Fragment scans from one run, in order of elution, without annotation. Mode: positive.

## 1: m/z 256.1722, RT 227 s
{"mz_array": [89.042, 95.077, 103.056, 130.061, 132.038, 146.061, 156.087, 158.059, 159.068, 160.075, 162.058, 168.085, 170.095, 172.074, 173.088, 175.061, 176.070, 180.079, 183.070, 184.075, 185.085, 186.078, 187.062, 188.073, 195.115, 196.074, 197.081, 198.091, 199.097, 200.102, 212.104, 224.106, 225.104, 226.119, 241.150, 254.161], "intensity_array": [0.068, 0.073, 0.088, 0.073, 0.073, 0.124, 0.063, 0.148, 0.757, 0.122, 0.182, 0.126, 0.190, 0.426, 0.095, 0.131, 0.083, 0.073, 0.151, 0.450, 0.124, 0.312, 0.092, 0.066, 0.092, 0.124, 0.068, 1.000, 0.107, 0.117, 0.078, 0.063, 0.078, 0.136, 0.068, 0.175]}

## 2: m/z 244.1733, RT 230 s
{"mz_array": [130.066, 145.052, 146.058, 158.060, 159.068, 160.072, 168.081, 172.076, 173.080, 174.085, 184.076, 185.080, 186.087, 242.153, 244.170], "intensity_array": [0.017, 0.009, 0.007, 0.022, 0.587, 0.058, 0.008, 0.187, 0.032, 0.006, 0.072, 0.042, 0.017, 0.051, 1.000]}

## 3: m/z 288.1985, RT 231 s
{"mz_array": [104.055, 120.048, 159.067, 160.074, 161.061, 162.049, 169.078, 172.074, 174.045, 175.059, 184.070, 185.093, 186.087, 188.069, 196.077, 198.099, 200.077, 210.090, 213.113, 228.145, 250.049, 269.163, 270.173, 271.183, 286.178, 288.194], "intensity_array": [0.070, 0.060, 0.422, 0.060, 0.083, 0.178, 0.114, 0.098, 0.133, 0.136, 0.175, 0.083, 0.108, 0.095, 0.117, 0.149, 0.063, 0.089, 0.076, 0.156, 0.117, 0.111, 0.092, 0.149, 0.476, 1.000]}

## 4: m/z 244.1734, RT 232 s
{"mz_array": [120.042, 130.067, 158.061, 159.069, 160.072, 172.077, 173.082, 184.074, 244.171], "intensity_array": [0.007, 0.018, 0.019, 0.637, 0.052, 0.171, 0.033, 0.013, 1.000]}

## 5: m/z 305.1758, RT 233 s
{"mz_array": [98.988, 131.059, 146.059, 158.066, 160.068, 162.058, 172.075, 174.071, 175.064, 176.069, 183.064, 185.079, 186.086, 197.096, 198.089, 202.084, 212.106, 216.101, 224.072, 226.214, 239.085, 240.137, 244.138, 270.017, 270.929, 282.035, 286.183, 287.180], "intensity_array": [0.097, 0.129, 0.071, 0.078, 0.133, 0.217, 0.045, 0.065, 0.081, 0.181, 0.104, 0.065, 0.071, 0.097, 0.081, 0.078, 0.087, 0.097, 0.107, 0.081, 0.097, 0.113, 0.120, 0.087, 0.065, 0.081, 1.000, 0.521]}

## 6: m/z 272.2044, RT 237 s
{"mz_array": [99.102, 105.039, 120.055, 130.068, 147.062, 156.077, 159.068, 160.072, 161.068, 162.058, 168.081, 169.085, 170.066, 172.075, 173.083, 174.075, 175.062, 177.043, 183.069, 184.074, 185.082, 186.090, 186.927, 187.100, 188.077, 198.089, 199.089, 199.906, 200.098, 213.104, 222.035, 226.982, 228.222, 253.315, 270.186, 272.201], "intensity_array": [0.007, 0.005, 0.006, 0.009, 0.005, 0.006, 0.319, 0.034, 0.006, 0.008, 0.029, 0.017, 0.006, 0.162, 0.038, 0.008, 0.011, 0.005, 0.005, 0.277, 0.145, 0.025, 0.006, 0.015, 0.010, 0.022, 0.008, 0.006, 0.006, 0.006, 0.007, 0.007, 0.005, 0.006, 0.395, 1.000]}

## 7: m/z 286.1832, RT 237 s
{"mz_array": [103.056, 105.032, 106.060, 116.059, 146.051, 147.062, 154.069, 156.077, 158.059, 159.068, 160.076, 162.059, 172.076, 174.057, 175.061, 177.043, 183.059, 184.074, 185.088, 186.059, 187.061, 188.068, 198.086, 200.069, 202.091, 211.094, 214.119, 226.128, 227.136, 240.135, 240.234, 252.079, 270.184, 271.191, 284.201, 286.184], "intensity_array": [0.064, 0.112, 0.087, 0.104, 0.078, 0.073, 0.059, 0.078, 0.112, 0.543, 0.148, 0.319, 0.479, 0.092, 0.319, 0.118, 0.059, 0.286, 0.073, 0.286, 0.073, 0.168, 0.190, 0.101, 0.154, 0.067, 0.098, 0.090, 0.064, 0.073, 0.081, 0.076, 0.062, 0.081, 0.277, 1.000]}

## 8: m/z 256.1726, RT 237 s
{"mz_array": [106.988, 130.053, 131.073, 145.048, 146.064, 158.058, 159.068, 160.068, 162.050, 168.094, 172.075, 173.083, 175.060, 179.059, 184.077, 185.084, 186.058, 187.079, 188.068, 197.067, 199.078, 200.090, 201.071, 202.089, 214.072, 216.090, 249.103, 254.158, 256.171], "intensity_array": [0.053, 0.062, 0.136, 0.058, 0.104, 0.044, 1.000, 0.145, 0.074, 0.076, 0.447, 0.067, 0.200, 0.058, 0.357, 0.242, 0.463, 0.088, 0.122, 0.067, 0.037, 0.069, 0.069, 0.076, 0.092, 0.035, 0.051, 0.058, 0.332]}

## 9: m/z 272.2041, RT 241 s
{"mz_array": [120.039, 130.067, 145.055, 146.060, 156.077, 158.059, 159.068, 160.072, 162.048, 167.070, 168.081, 170.061, 172.076, 173.082, 174.087, 175.069, 177.043, 180.084, 182.063, 183.070, 184.075, 185.082, 186.088, 187.093, 189.061, 198.095, 199.099, 207.053, 210.072, 212.104, 228.133, 230.114, 238.071, 244.029, 270.186, 272.202], "intensity_array": [0.007, 0.006, 0.011, 0.018, 0.015, 0.025, 0.385, 0.038, 0.010, 0.006, 0.042, 0.009, 0.204, 0.038, 0.007, 0.012, 0.006, 0.005, 0.007, 0.010, 0.296, 0.158, 0.088, 0.010, 0.005, 0.019, 0.018, 0.005, 0.005, 0.007, 0.005, 0.005, 0.006, 0.006, 0.464, 1.000]}

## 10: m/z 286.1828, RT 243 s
{"mz_array": [110.076, 130.017, 130.068, 146.061, 147.065, 156.082, 158.061, 159.068, 160.071, 162.055, 170.102, 172.075, 173.083, 174.050, 175.063, 176.072, 183.068, 184.077, 185.082, 186.078, 187.096, 188.072, 197.078, 198.090, 200.069, 211.229, 212.110, 212.230, 241.140, 242.150, 246.174, 253.976, 262.952, 270.185, 284.203, 286.181], "intensity_array": [0.041, 0.039, 0.055, 0.084, 0.065, 0.055, 0.193, 0.263, 0.123, 0.094, 0.068, 0.268, 0.138, 0.051, 0.451, 0.046, 0.132, 0.490, 0.121, 0.128, 0.041, 0.275, 0.053, 0.325, 0.156, 0.044, 0.080, 0.041, 0.068, 0.043, 0.056, 0.044, 0.046, 0.080, 0.108, 1.000]}

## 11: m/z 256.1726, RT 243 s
{"mz_array": [118.066, 145.051, 146.062, 147.070, 156.085, 158.058, 158.114, 159.069, 159.980, 160.058, 168.081, 172.078, 173.088, 174.057, 175.063, 184.076, 184.975, 185.083, 186.057, 187.060, 188.076, 189.081, 191.058, 192.062, 197.087, 198.094, 198.926, 199.103, 200.075, 202.094, 205.077, 234.007, 256.169], "intensity_array": [0.062, 0.055, 0.080, 0.155, 0.090, 0.239, 0.052, 0.898, 0.032, 0.077, 0.087, 0.419, 0.102, 0.070, 0.481, 0.755, 0.077, 0.227, 1.000, 0.072, 0.197, 0.122, 0.082, 0.055, 0.047, 0.207, 0.137, 0.132, 0.095, 0.070, 0.092, 0.070, 0.576]}

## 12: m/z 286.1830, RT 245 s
{"mz_array": [120.042, 129.074, 130.067, 146.062, 147.062, 158.059, 159.067, 160.076, 162.057, 170.058, 172.073, 173.082, 175.061, 176.065, 180.076, 183.071, 184.075, 185.077, 186.079, 188.068, 196.084, 198.091, 199.107, 200.075, 201.080, 201.994, 212.115, 224.111, 226.124, 240.138, 252.961, 254.159, 270.187, 274.867, 284.200, 286.180], "intensity_array": [0.090, 0.094, 0.141, 0.229, 0.063, 0.193, 0.616, 0.099, 0.117, 0.076, 0.468, 0.117, 0.143, 0.096, 0.065, 0.216, 0.750, 0.111, 0.218, 0.115, 0.063, 0.509, 0.063, 0.141, 0.086, 0.080, 0.105, 0.067, 0.124, 0.084, 0.071, 0.088, 0.147, 0.067, 0.231, 1.000]}

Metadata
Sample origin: Pseudomonas aeruginosa
Mass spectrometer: microTOF LC
Preparation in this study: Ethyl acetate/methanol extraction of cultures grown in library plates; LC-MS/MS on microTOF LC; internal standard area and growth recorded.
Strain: PA14
Genotype: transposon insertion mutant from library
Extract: ethyl acetate/methanol
Study: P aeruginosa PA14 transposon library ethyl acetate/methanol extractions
